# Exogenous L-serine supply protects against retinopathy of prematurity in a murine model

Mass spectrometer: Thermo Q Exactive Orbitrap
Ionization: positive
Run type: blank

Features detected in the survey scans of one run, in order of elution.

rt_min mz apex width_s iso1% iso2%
9.74 152.107 6.0e3 39 - -
9.76 219.047 1.6e4 302 - -
9.76 196.060 9.0e3 10 - -
9.78 210.997 5.2e4 8 - -
9.78 144.950 3.5e4 10 - -
9.78 167.034 2.3e4 8 - -
9.78 226.971 1.5e4 8 - -
9.78 121.028 1.2e4 8 - -
9.78 232.979 1.0e4 7 - -
9.78 189.015 9.5e3 7 - -
9.78 283.116 8.7e3 8 - -
9.78 248.953 7.7e3 6 - -
9.81 105.954 5.5e4 14 - -
9.81 333.085 2.5e4 10 - -
9.81 248.148 1.2e4 12 - -
9.81 355.068 8.8e3 5 - -
9.81 204.086 7.6e3 28 - -
9.81 299.019 6.7e3 29 - -
9.81 304.247 6.6e3 61 - -
9.81 326.843 6.0e3 37 - -
9.83 178.122 5.9e3 22 - -
9.85 124.100 2.2e4 12 - -
9.85 77.092 1.6e4 12 - -
9.87 118.065 3.1e4 21 - -
9.87 95.050 2.6e4 14 - -
9.87 174.084 2.0e4 14 - -
9.87 204.063 9.1e3 12 - -
9.87 121.065 8.2e3 12 - -
9.87 212.896 7.8e3 91 - -
9.87 78.985 7.1e3 66 - -
9.87 173.080 6.4e3 90 - -
9.90 119.049 5.6e4 12 - -
9.90 147.044 3.9e4 12 - -
9.90 145.099 2.7e4 10 - -
9.90 226.044 1.9e4 14 - -
9.90 130.067 1.1e4 12 - -
9.90 124.112 6.5e3 15 - -
9.90 273.060 6.3e3 21 - -
9.90 242.018 6.2e3 7 - -
9.90 107.049 6.2e3 8 - -
9.92 212.094 6.2e3 39 - -
9.97 175.057 1.1e4 15 - -
9.97 274.931 7.2e3 129 - -
9.99 105.954 5.3e4 12 - -
9.99 148.096 1.6e4 19 - -
9.99 114.111 7.2e3 8 - -
9.99 142.086 6.8e3 60 - -
9.99 243.108 6.6e3 10 - -
10.01 111.081 6.5e3 61 - -
10.06 236.148 4.5e4 12 - -
10.06 266.074 6.6e3 34 - -
10.06 113.035 5.8e3 32 - -
10.08 270.315 7.1e3 95 - -
10.08 146.154 6.2e3 14 - -
10.08 222.112 6.1e3 8 - -
10.10 130.086 3.6e4 15 - -
10.10 436.196 1.0e4 100 - -
10.10 173.092 1.0e4 14 - -
10.10 158.096 6.9e3 147 - -
10.10 258.975 6.6e3 17 - -
10.10 84.433 6.4e3 56 - -
10.13 229.154 3.0e4 11 - -
10.13 185.164 7.3e3 22 - -
10.15 89.035 1.8e4 21 - -
10.15 227.113 1.1e4 105 - -
10.15 241.031 6.4e3 21 - -
10.17 144.950 3.4e4 30 - -
10.17 146.948 1.6e4 58 - -
10.17 160.108 1.0e4 16 - -
10.17 135.117 6.2e3 36 - -
10.17 233.062 6.1e3 101 - -
10.20 277.089 3.9e4 186 - -
10.20 178.107 2.8e4 10 - -
10.20 370.052 1.0e4 7 - -
10.20 318.913 7.2e3 29 - -
10.20 152.091 6.4e3 11 - -
10.20 326.843 5.8e3 32 - -
10.22 105.954 5.0e4 17 - -
10.22 174.033 7.3e3 19 - -
10.22 286.041 6.8e3 144 - -
10.22 240.918 6.5e3 25 - -
10.24 285.147 7.1e3 66 - -
10.26 196.081 7.2e3 5 - -
10.29 278.902 1.8e4 141 - -
10.29 78.338 7.4e3 76 - -
10.29 219.026 6.5e3 11 - -
10.29 252.996 6.4e3 19 - -
10.36 145.013 3.3e4 15 - -
10.36 225.094 9.0e3 194 - -
10.36 204.086 7.5e3 31 - -
10.36 138.091 6.6e3 83 - -
10.36 276.107 6.4e3 75 - -
10.38 192.032 1.5e4 43 - -
10.38 387.136 8.7e3 150 - -
10.38 234.910 6.5e3 36 - -
10.40 146.027 8.3e3 36 - -
10.40 347.144 6.2e3 8 - -
10.43 294.119 9.0e3 10 - -
10.45 105.954 4.9e4 17 - -
10.45 348.070 2.4e4 13 - -
10.45 82.066 6.6e3 43 - -
10.45 420.318 5.9e3 10 - -
10.47 186.058 1.6e4 977 - -
10.47 146.948 1.3e4 25 - -
10.47 151.011 7.4e3 163 - -
10.47 78.338 6.6e3 10 - -
10.47 188.128 6.2e3 14 - -
10.50 121.032 1.4e4 370 - -
10.50 382.876 6.5e3 39 - -
10.50 250.085 6.2e3 39 - -
10.52 134.045 1.3e4 8 - -
10.52 198.037 1.3e4 6 - -
10.52 384.114 1.1e4 8 - -
10.52 122.057 1.0e4 21 - -
10.52 162.076 7.7e3 53 - -
10.55 176.055 1.9e4 7 - -
10.55 158.044 7.4e3 6 - -
10.55 200.183 6.2e3 82 - -
10.57 249.024 4.2e4 6 - -
10.57 112.087 4.1e4 6 - -
10.57 372.149 3.8e4 6 - -
10.57 122.071 3.0e4 6 - -
10.57 136.087 2.0e4 7 - -
10.57 364.268 1.3e4 69 - -
10.57 116.107 1.3e4 213 - -
10.57 128.082 1.2e4 4 - -
10.57 138.066 1.1e4 14 - -
10.57 122.106 8.8e3 11 - -
10.57 168.113 8.5e3 22 - -
10.57 112.095 8.5e3 174 - -
10.57 94.066 7.8e3 98 - -
10.57 168.108 6.8e3 14 - -
10.57 164.092 6.6e3 17 - -
10.57 213.159 6.5e3 13 - -
10.57 88.040 6.2e3 6 - -
10.57 126.077 6.1e3 8 - -
10.57 107.061 5.9e3 22 - -
10.57 144.065 5.9e3 7 - -
10.57 356.290 5.8e3 7 - -
10.59 144.951 3.0e4 24 - -
10.59 218.936 1.7e4 139 - -
10.59 94.930 9.1e3 109 - -
10.59 74.109 8.4e3 18 - -
10.59 96.996 7.5e3 40 - -
10.59 156.102 6.5e3 63 - -
10.62 150.112 5.9e3 82 - -
10.64 145.014 3.1e4 12 - -
10.64 124.112 6.8e3 33 - -
10.64 246.076 5.8e3 50 - -
10.68 112.087 4.8e4 6 - -
10.68 105.954 4.5e4 15 - -
10.68 84.056 3.7e4 6 - -
10.68 75.056 3.6e4 6 - -
10.68 89.071 2.2e4 6 - -
10.68 140.082 2.0e4 7 - -
10.68 74.085 1.8e4 18 - -
10.68 116.082 1.5e4 11 - -
10.68 87.056 1.3e4 7 - -
10.68 103.087 1.3e4 5 - -
10.68 145.097 9.8e3 25 - -
10.68 145.133 9.3e3 132 - -
10.68 69.045 8.9e3 11 - -
10.68 129.066 8.9e3 36 - -
10.68 184.108 7.4e3 28 - -
10.68 114.112 6.4e3 39 - -
10.71 148.096 2.5e4 14 - -
10.71 318.938 8.1e3 83 - -
10.71 210.898 7.9e3 84 - -
10.71 400.887 7.3e3 138 - -
10.73 78.956 2.1e4 144 - -
10.73 160.901 1.7e4 89 - -
10.73 140.959 1.1e4 174 - -
10.73 144.065 7.1e3 12 - -
10.73 275.927 6.6e3 64 - -
10.73 187.144 5.8e3 98 - -
10.75 308.090 2.1e4 11 - -
10.75 330.072 8.2e3 8 - -
10.75 146.027 6.4e3 17 - -
10.78 136.075 6.0e3 12 - -
10.80 242.972 2.3e4 147 - -
10.80 75.076 1.6e4 11 - -
10.80 293.062 1.3e4 178 - -
10.80 286.113 8.2e3 51 - -
10.80 264.954 7.8e3 78 - -
10.82 116.048 1.2e4 12 - -
10.82 127.123 7.6e3 23 - -
10.82 115.075 6.0e3 8 - -
10.85 229.068 1.9e4 25 - -
10.85 151.075 9.6e3 16 - -
10.85 97.065 8.3e3 133 - -
10.85 161.096 6.2e3 8 - -
10.85 171.065 5.8e3 18 - -
10.89 97.029 6.3e3 28 - -
10.91 325.042 1.4e4 11 - -
10.91 347.024 1.1e4 10 - -
10.91 174.112 8.6e3 63 - -
10.94 157.133 2.9e4 19 - -
10.94 147.022 2.0e4 22 - -
10.94 166.053 1.6e4 21 - -
10.94 216.035 8.7e3 215 - -
